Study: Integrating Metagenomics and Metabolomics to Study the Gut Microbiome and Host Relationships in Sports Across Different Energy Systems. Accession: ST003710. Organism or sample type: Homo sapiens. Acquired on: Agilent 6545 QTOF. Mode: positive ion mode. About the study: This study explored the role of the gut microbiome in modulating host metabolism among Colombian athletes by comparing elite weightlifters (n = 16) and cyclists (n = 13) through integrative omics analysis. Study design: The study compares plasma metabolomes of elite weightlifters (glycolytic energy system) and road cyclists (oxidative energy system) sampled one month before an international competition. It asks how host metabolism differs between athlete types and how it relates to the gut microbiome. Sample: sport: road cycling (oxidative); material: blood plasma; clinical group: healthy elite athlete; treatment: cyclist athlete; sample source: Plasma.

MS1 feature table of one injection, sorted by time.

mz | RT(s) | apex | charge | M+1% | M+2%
580.293 | 683 | 4.1e3 | 1 | 24 | -
841.343 | 683 | 4.0e3 | 1 | 52 | -
515.313 | 683 | 4.0e3 | - | - | -
524.802 | 683 | 3.8e3 | 2 | 48 | -
613.420 | 683 | 3.4e3 | - | - | -
1037.651 | 683 | 2.8e3 | - | - | -
772.469 | 683 | 2.7e3 | - | - | -
663.245 | 683 | 2.6e3 | 1 | 52 | -
564.316 | 683 | 2.6e3 | - | - | -
1091.596 | 683 | 2.4e3 | - | - | -
399.360 | 683 | 2.3e3 | - | - | -
804.479 | 683 | 2.3e3 | - | - | -
185.102 | 683 | 2.3e3 | - | - | -
507.325 | 683 | 2.3e3 | - | - | -
578.254 | 683 | 2.1e3 | - | - | -
823.331 | 683 | 2.0e3 | - | - | -
296.296 | 683 | 1.7e3 | - | - | -
830.552 | 683 | 1.7e3 | - | - | -
475.223 | 683 | 1.7e3 | - | - | -
591.263 | 683 | 1.7e3 | - | - | -
1090.591 | 683 | 1.5e3 | - | - | -
863.325 | 683 | 1.4e3 | - | - | -
277.217 | 683 | 1.4e3 | - | - | -
502.328 | 683 | 1.3e3 | - | - | -
830.498 | 683 | 1.3e3 | - | - | -
480.345 | 684 | 8.4e3 | 1 | 31 | -
579.263 | 684 | 4.1e3 | 1 | 30 | -
804.552 | 684 | 3.8e3 | 1 | 63 | -
618.247 | 684 | 3.3e3 | 1 | 58 | 49
566.307 | 684 | 3.1e3 | 1 | 36 | -
805.319 | 684 | 2.6e3 | 1 | 40 | -
102.091 | 684 | 2.4e3 | - | - | -
588.234 | 684 | 1.6e3 | - | - | -
533.787 | 684 | 1.5e3 | - | - | -
212.053 | 684 | 1.3e3 | - | - | -
861.433 | 684 | 1.2e3 | - | - | -
528.309 | 685 | 5.8e3 | 1 | 36 | -
585.229 | 685 | 4.6e3 | - | - | -
780.554 | 685 | 3.8e3 | - | - | -
781.556 | 685 | 3.2e3 | - | - | -
634.292 | 685 | 3.1e3 | 1 | 30 | -
616.285 | 685 | 2.7e3 | - | - | -
653.217 | 685 | 2.4e3 | - | - | -
587.227 | 685 | 2.4e3 | - | - | -
796.525 | 685 | 1.8e3 | 1 | 38 | -
643.189 | 685 | 1.4e3 | - | - | -
820.525 | 685 | 1.4e3 | - | - | -
601.245 | 685 | 1.3e3 | - | - | -
437.373 | 686 | 2.2e3 | - | - | -
327.078 | 686 | 2.1e3 | - | - | -
506.361 | 686 | 1.9e3 | - | - | -
105.070 | 686 | 1.4e3 | - | - | -
451.158 | 686 | 1.3e3 | - | - | -
821.529 | 686 | 1.3e3 | - | - | -
568.338 | 687 | 4.0e3 | 1 | 31 | -
424.343 | 687 | 3.5e3 | - | - | -
123.117 | 687 | 1.4e3 | - | - | -
372.311 | 687 | 1.4e3 | - | - | -
339.345 | 687 | 1.3e3 | - | - | -
102.947 | 687 | 1.2e3 | - | - | -
592.338 | 689 | 3.8e3 | 1 | 39 | -
585.373 | 689 | 1.3e3 | - | - | -
239.164 | 691 | 3.0e3 | - | - | -
388.343 | 691 | 2.5e3 | - | - | -
179.143 | 691 | 2.3e3 | - | - | -
209.155 | 691 | 2.1e3 | - | - | -
256.300 | 691 | 1.8e3 | - | - | -
568.427 | 691 | 1.4e3 | - | - | -
135.044 | 692 | 4.6e3 | 1 | 15 | -
119.086 | 692 | 2.5e3 | - | - | -
344.316 | 692 | 1.3e3 | - | - | -
95.086 | 692 | 1.2e3 | - | - | -
128.950 | 692 | 1.2e3 | - | - | -
211.133 | 694 | 5.6e3 | - | - | -
149.023 | 694 | 3.4e3 | - | - | -
267.196 | 694 | 1.3e3 | - | - | -
338.342 | 695 | 4.3e3 | - | - | -
191.086 | 695 | 3.9e3 | - | - | -
224.128 | 695 | 3.8e3 | - | - | -
476.275 | 695 | 3.3e3 | - | - | -
436.283 | 695 | 2.6e3 | 1 | 37 | -
314.278 | 695 | 2.5e3 | - | - | -
282.280 | 695 | 2.4e3 | - | - | -
121.102 | 695 | 1.8e3 | - | - | -
504.309 | 696 | 6.8e3 | - | - | -
346.008 | 696 | 1.9e3 | - | - | -
279.233 | 696 | 1.7e3 | - | - | -
813.620 | 696 | 1.3e3 | - | - | -
732.549 | 697 | 1.4e3 | - | - | -
792.589 | 697 | 1.3e3 | - | - | -
1080.562 | 698 | 8.1e3 | - | - | -
599.266 | 698 | 2.2e3 | - | - | -
193.123 | 698 | 1.5e3 | - | - | -
1017.637 | 699 | 8.3e3 | - | - | -
596.263 | 699 | 7.8e3 | 1 | 27 | -
754.990 | 699 | 5.3e3 | 2 | 113 | -
1046.592 | 699 | 5.1e3 | 1 | 76 | 58
314.030 | 699 | 3.8e3 | - | - | -
842.345 | 699 | 2.8e3 | - | - | -
564.316 | 699 | 2.6e3 | - | - | -
498.252 | 699 | 1.3e3 | - | - | -
593.263 | 699 | 1.2e3 | - | - | -
592.265 | 699 | 1.2e3 | - | - | -
515.313 | 700 | 8.5e3 | 2 | 62 | -
599.440 | 700 | 7.2e3 | 1 | 40 | 11
762.980 | 700 | 6.8e3 | 2 | 75 | -
507.324 | 700 | 6.8e3 | 2 | 54 | -
1010.644 | 700 | 5.7e3 | 2 | 106 | -
1091.599 | 700 | 4.1e3 | 1 | 71 | 51
567.261 | 700 | 3.2e3 | - | - | -
166.063 | 700 | 3.0e3 | - | - | -
897.691 | 700 | 2.5e3 | - | - | -
1017.131 | 700 | 2.4e3 | - | - | -
240.100 | 700 | 2.2e3 | - | - | -
148.532 | 700 | 1.7e3 | - | - | -
772.517 | 700 | 1.5e3 | - | - | -
1023.633 | 700 | 1.2e3 | - | - | -
522.303 | 700 | 1.2e3 | - | - | -
1014.155 | 701 | 4.4e3 | - | - | -
613.419 | 701 | 4.2e3 | 1 | 35 | -
1043.134 | 701 | 3.6e3 | 2 | 176 | -
1045.139 | 701 | 2.7e3 | 1 | 46 | -
312.030 | 701 | 2.7e3 | - | - | -
267.647 | 701 | 2.3e3 | - | - | -
497.065 | 701 | 1.7e3 | - | - | -
352.185 | 701 | 1.5e3 | - | - | -
514.294 | 701 | 1.4e3 | - | - | -
140.544 | 701 | 1.4e3 | - | - | -
237.992 | 701 | 1.2e3 | - | - | -
450.359 | 702 | 7.3e3 | - | - | -
1035.638 | 702 | 5.9e3 | 1 | 59 | -
1074.596 | 702 | 5.0e3 | 1 | 80 | -
552.261 | 702 | 4.7e3 | 1 | 32 | 39
841.342 | 702 | 4.7e3 | - | - | -
1063.669 | 702 | 4.6e3 | 1 | 57 | -
598.265 | 702 | 4.3e3 | - | - | -
1027.662 | 702 | 4.0e3 | 2 | 80 | -
1029.118 | 702 | 2.8e3 | 1 | 78 | 62
1094.600 | 702 | 2.6e3 | 1 | 60 | -
550.260 | 702 | 2.1e3 | - | - | -
748.542 | 702 | 2.0e3 | - | - | -
782.455 | 702 | 2.0e3 | 2 | 115 | -
1042.589 | 702 | 1.9e3 | 1 | 74 | -
783.960 | 702 | 1.7e3 | - | - | -
565.319 | 702 | 1.4e3 | - | - | -
780.993 | 702 | 1.3e3 | 2 | 122 | -
795.471 | 702 | 1.3e3 | - | - | -
508.379 | 702 | 1.3e3 | - | - | -
1066.651 | 702 | 1.2e3 | - | - | -
459.249 | 703 | 6.7e3 | - | - | -
480.309 | 703 | 6.4e3 | - | - | -
1017.688 | 703 | 5.3e3 | - | - | -
568.338 | 703 | 4.9e3 | 1 | 34 | -
580.293 | 703 | 3.6e3 | 1 | 35 | -
591.263 | 703 | 3.5e3 | - | - | -
766.487 | 703 | 2.4e3 | - | - | -
704.515 | 703 | 2.4e3 | - | - | -
579.262 | 703 | 2.3e3 | - | - | -
533.787 | 703 | 2.2e3 | - | - | -
600.264 | 703 | 2.0e3 | - | - | -
1081.628 | 703 | 2.0e3 | - | - | -
1039.669 | 703 | 1.9e3 | - | - | -
578.257 | 703 | 1.5e3 | - | - | -
783.338 | 703 | 1.2e3 | - | - | -
402.357 | 704 | 8.4e3 | 1 | 37 | -
585.229 | 704 | 5.3e3 | 1 | 38 | 35
339.290 | 704 | 4.8e3 | - | - | -
618.247 | 704 | 3.5e3 | 1 | 48 | -
341.269 | 704 | 3.1e3 | - | - | -
663.244 | 704 | 2.9e3 | 1 | 45 | -
340.295 | 704 | 2.3e3 | - | - | -
566.307 | 704 | 2.2e3 | - | - | -
616.288 | 704 | 1.9e3 | - | - | -
805.318 | 704 | 1.9e3 | - | - | -
661.494 | 704 | 1.3e3 | - | - | -
863.323 | 704 | 1.2e3 | - | - | -
588.233 | 704 | 1.2e3 | - | - | -
634.292 | 705 | 4.5e3 | 1 | 26 | -
606.298 | 705 | 3.3e3 | 1 | 22 | 34
653.216 | 705 | 2.7e3 | - | - | -
643.187 | 705 | 2.6e3 | - | - | -
601.246 | 705 | 2.4e3 | - | - | -
540.368 | 705 | 1.8e3 | - | - | -
645.185 | 705 | 1.7e3 | - | - | -
616.465 | 706 | 2.4e3 | - | - | -
195.121 | 706 | 1.3e3 | - | - | -
78.997 | 707 | 3.3e3 | - | - | -
184.111 | 707 | 2.1e3 | - | - | -
534.355 | 707 | 2.1e3 | - | - | -
1041.647 | 707 | 1.5e3 | 1 | 54 | -
566.318 | 707 | 1.4e3 | - | - | -
821.528 | 707 | 1.3e3 | - | - | -
184.099 | 708 | 5.8e3 | - | - | -
621.274 | 708 | 4.6e3 | 1 | 44 | -
611.245 | 708 | 3.6e3 | 1 | 37 | 44
484.386 | 708 | 2.7e3 | - | - | -
504.346 | 708 | 2.5e3 | - | - | -
286.311 | 708 | 2.4e3 | - | - | -
605.279 | 708 | 2.4e3 | - | - | -
660.489 | 708 | 2.3e3 | - | - | -
529.311 | 708 | 2.3e3 | - | - | -
660.307 | 708 | 2.0e3 | - | - | -
679.229 | 708 | 1.9e3 | - | - | -
689.261 | 708 | 1.5e3 | - | - | -
485.265 | 708 | 1.4e3 | - | - | -
576.276 | 708 | 1.2e3 | - | - | -
240.268 | 709 | 3.9e3 | - | - | -
644.264 | 709 | 2.8e3 | 1 | 59 | 25
89.940 | 709 | 1.4e3 | - | - | -
221.118 | 710 | 1.4e3 | - | - | -
617.466 | 710 | 1.2e3 | - | - | -
572.437 | 711 | 3.2e3 | 1 | 47 | -
316.285 | 711 | 1.8e3 | - | - | -
210.185 | 711 | 1.2e3 | - | - | -
528.411 | 712 | 3.3e3 | - | - | -
592.337 | 712 | 3.3e3 | 1 | 35 | -
161.097 | 712 | 3.1e3 | - | - | -
135.044 | 713 | 7.1e3 | - | - | -
581.309 | 713 | 4.2e3 | 1 | 47 | -
440.359 | 713 | 2.8e3 | - | - | -
482.362 | 713 | 2.1e3 | - | - | -
333.147 | 713 | 1.8e3 | - | - | -
335.280 | 713 | 1.5e3 | - | - | -
93.956 | 713 | 1.3e3 | - | - | -
103.055 | 713 | 1.2e3 | - | - | -
379.306 | 714 | 2.1e3 | - | - | -
105.935 | 715 | 2.2e3 | - | - | -
283.264 | 716 | 3.4e3 | - | - | -
440.313 | 717 | 2.8e3 | - | - | -
219.175 | 717 | 2.4e3 | - | - | -
327.337 | 717 | 1.9e3 | - | - | -
882.494 | 717 | 1.3e3 | - | - | -
105.070 | 717 | 1.2e3 | - | - | -
428.373 | 718 | 6.6e3 | 1 | 30 | -
99.948 | 718 | 2.3e3 | - | - | -
339.290 | 719 | 7.4e3 | 1 | 32 | -
502.291 | 719 | 3.7e3 | - | - | -
532.338 | 719 | 1.7e3 | - | - | -
568.429 | 719 | 1.6e3 | - | - | -
780.588 | 719 | 1.5e3 | - | - | -
207.174 | 719 | 1.5e3 | - | - | -
485.357 | 719 | 1.5e3 | - | - | -
547.162 | 719 | 1.4e3 | - | - | -
308.296 | 719 | 1.3e3 | - | - | -
619.489 | 719 | 1.3e3 | - | - | -
644.459 | 719 | 1.3e3 | - | - | -
787.653 | 720 | 1.6e3 | - | - | -
279.233 | 720 | 1.3e3 | - | - | -
600.434 | 720 | 1.2e3 | - | - | -
660.308 | 721 | 3.5e3 | - | - | -
367.285 | 721 | 2.9e3 | - | - | -
568.338 | 721 | 2.4e3 | - | - | -
645.266 | 721 | 1.9e3 | - | - | -
669.202 | 721 | 1.6e3 | - | - | -
768.555 | 721 | 1.5e3 | - | - | -
572.372 | 722 | 5.6e3 | - | - | -
520.317 | 722 | 2.8e3 | - | - | -
613.245 | 722 | 1.2e3 | - | - | -
564.325 | 723 | 7.9e3 | 1 | 36 | 28
810.991 | 723 | 5.5e3 | 2 | 79 | -
639.434 | 723 | 4.0e3 | 1 | 46 | -
1026.694 | 723 | 3.7e3 | - | - | -
258.111 | 723 | 3.4e3 | - | - | -
1027.671 | 723 | 3.4e3 | 1 | 53 | -
617.279 | 723 | 3.3e3 | 1 | 61 | 43
541.328 | 723 | 3.2e3 | 2 | 81 | -
576.275 | 723 | 2.9e3 | 1 | 59 | -
624.282 | 723 | 2.8e3 | 1 | 33 | 38
1069.714 | 723 | 2.6e3 | - | - | -
559.803 | 723 | 2.4e3 | - | - | -
925.119 | 723 | 2.0e3 | 2 | 66 | -
614.251 | 723 | 2.0e3 | - | - | -
581.278 | 723 | 1.9e3 | 1 | 50 | -
889.339 | 723 | 1.7e3 | 1 | 78 | -
592.322 | 723 | 1.6e3 | - | - | -
612.249 | 723 | 1.6e3 | - | - | -
646.265 | 723 | 1.6e3 | - | - | -
1057.626 | 723 | 1.5e3 | - | - | -
314.029 | 723 | 1.4e3 | - | - | -
688.485 | 723 | 1.3e3 | - | - | -
795.011 | 724 | 7.9e3 | 2 | 102 | -
1070.160 | 724 | 7.7e3 | 2 | 162 | -
548.812 | 724 | 7.3e3 | 2 | 97 | -
485.265 | 724 | 5.6e3 | 1 | 27 | -
125.000 | 724 | 5.5e3 | - | - | -
1081.660 | 724 | 5.4e3 | 1 | 68 | -
809.486 | 724 | 5.2e3 | 2 | 133 | -
867.359 | 724 | 4.9e3 | 1 | 44 | -
1087.670 | 724 | 4.8e3 | 1 | 71 | 44
578.276 | 724 | 4.6e3 | 1 | 56 | 64
1017.689 | 724 | 4.3e3 | - | - | -
820.477 | 724 | 3.3e3 | 2 | 74 | -
534.338 | 724 | 3.1e3 | - | - | -
794.016 | 724 | 3.0e3 | 2 | 119 | -
606.308 | 724 | 2.9e3 | 1 | 31 | -
805.008 | 724 | 2.6e3 | 2 | 102 | -
590.331 | 724 | 2.6e3 | - | - | -
1094.620 | 724 | 2.1e3 | - | - | -
240.099 | 724 | 2.1e3 | - | - | -
593.277 | 724 | 1.9e3 | - | - | -
612.324 | 724 | 1.9e3 | - | - | -
628.290 | 724 | 1.2e3 | - | - | -
644.263 | 725 | 3.5e3 | - | - | -
605.277 | 725 | 2.7e3 | 1 | 42 | -
689.261 | 725 | 2.6e3 | 1 | 41 | -
604.272 | 725 | 2.0e3 | - | - | -
714.346 | 725 | 1.6e3 | - | - | -
774.512 | 725 | 1.4e3 | - | - | -
611.245 | 726 | 3.9e3 | - | - | -
627.261 | 726 | 2.6e3 | - | - | -
632.311 | 726 | 2.6e3 | - | - | -
679.232 | 726 | 2.6e3 | - | - | -
831.334 | 726 | 1.8e3 | - | - | -
298.366 | 726 | 1.6e3 | - | - | -
660.236 | 726 | 1.4e3 | - | - | -
505.392 | 726 | 1.4e3 | - | - | -
634.306 | 726 | 1.3e3 | - | - | -
476.374 | 727 | 3.9e3 | 1 | 37 | -
277.180 | 727 | 3.1e3 | - | - | -
518.321 | 727 | 1.7e3 | - | - | -
661.310 | 727 | 1.4e3 | - | - | -
272.262 | 728 | 1.7e3 | - | - | -
228.269 | 728 | 1.3e3 | - | - | -
414.358 | 729 | 2.0e3 | - | - | -
415.362 | 729 | 1.3e3 | - | - | -
532.383 | 729 | 1.2e3 | - | - | -
530.324 | 731 | 3.1e3 | - | - | -
279.094 | 731 | 1.4e3 | - | - | -
392.313 | 731 | 1.2e3 | - | - | -
445.295 | 732 | 7.2e3 | 1 | 28 | -
163.075 | 732 | 5.7e3 | - | - | -
299.162 | 732 | 5.6e3 | - | - | -
421.233 | 732 | 5.1e3 | - | - | -
398.364 | 732 | 4.7e3 | - | - | -
105.033 | 732 | 4.7e3 | - | - | -
365.136 | 732 | 2.8e3 | - | - | -
77.039 | 732 | 2.6e3 | - | - | -
82.938 | 732 | 1.2e3 | - | - | -
199.073 | 732 | 1.2e3 | - | - | -
548.371 | 733 | 6.0e3 | 1 | 39 | -
271.206 | 733 | 1.3e3 | - | - | -
394.329 | 734 | 2.5e3 | - | - | -
644.262 | 734 | 1.8e3 | - | - | -
611.245 | 734 | 1.7e3 | - | - | -
165.055 | 734 | 1.5e3 | - | - | -
525.369 | 734 | 1.4e3 | - | - | -
140.951 | 735 | 1.3e3 | - | - | -
534.292 | 735 | 1.2e3 | - | - | -
594.353 | 736 | 2.5e3 | 1 | 35 | -
820.527 | 736 | 2.4e3 | - | - | -
548.312 | 736 | 2.2e3 | - | - | -
271.264 | 736 | 2.1e3 | - | - | -
599.244 | 736 | 1.6e3 | - | - | -
609.275 | 736 | 1.6e3 | - | - | -
118.967 | 736 | 1.3e3 | - | - | -
632.263 | 736 | 1.3e3 | - | - | -
539.247 | 736 | 1.2e3 | - | - | -
416.372 | 737 | 2.2e3 | - | - | -
117.935 | 738 | 1.4e3 | - | - | -
452.374 | 739 | 5.8e3 | 1 | 37 | 17
115.964 | 739 | 1.4e3 | - | - | -
358.369 | 740 | 4.7e3 | - | - | -
414.358 | 740 | 4.0e3 | 1 | 23 | -
458.349 | 740 | 1.4e3 | - | - | -
355.285 | 740 | 1.4e3 | - | - | -
468.310 | 741 | 2.5e3 | - | - | -
90.947 | 741 | 2.2e3 | - | - | -
395.278 | 741 | 1.6e3 | - | - | -
309.327 | 742 | 7.0e3 | 1 | 22 | -
398.364 | 742 | 2.2e3 | - | - | -
386.382 | 742 | 1.4e3 | - | - | -
186.221 | 742 | 1.3e3 | - | - | -
101.060 | 743 | 8.0e3 | - | - | -
111.044 | 743 | 5.6e3 | - | - | -
281.173 | 743 | 4.6e3 | - | - | -
83.049 | 743 | 2.4e3 | - | - | -
129.055 | 743 | 2.3e3 | - | - | -
544.387 | 743 | 1.9e3 | 2 | 56 | -
112.099 | 743 | 1.2e3 | - | - | -
464.314 | 744 | 8.4e3 | 1 | 21 | -
369.385 | 744 | 4.3e3 | - | - | -
370.388 | 744 | 2.0e3 | - | - | -
440.410 | 744 | 1.6e3 | - | - | -
324.364 | 745 | 2.7e3 | - | - | -
522.878 | 745 | 1.8e3 | - | - | -
140.068 | 745 | 1.5e3 | - | - | -
780.599 | 745 | 1.4e3 | - | - | -
905.494 | 745 | 1.3e3 | - | - | -
228.269 | 745 | 1.2e3 | - | - | -
530.360 | 746 | 4.6e3 | 1 | 31 | -
548.313 | 746 | 4.3e3 | - | - | -
577.171 | 746 | 3.7e3 | 1 | 46 | -
609.276 | 746 | 1.9e3 | - | - | -
599.244 | 746 | 1.5e3 | - | - | -
612.284 | 746 | 1.4e3 | - | - | -
128.951 | 746 | 1.3e3 | - | - | -
578.334 | 746 | 1.3e3 | - | - | -
512.411 | 746 | 1.3e3 | - | - | -
223.064 | 747 | 8.0e3 | - | - | -
104.107 | 747 | 7.3e3 | - | - | -
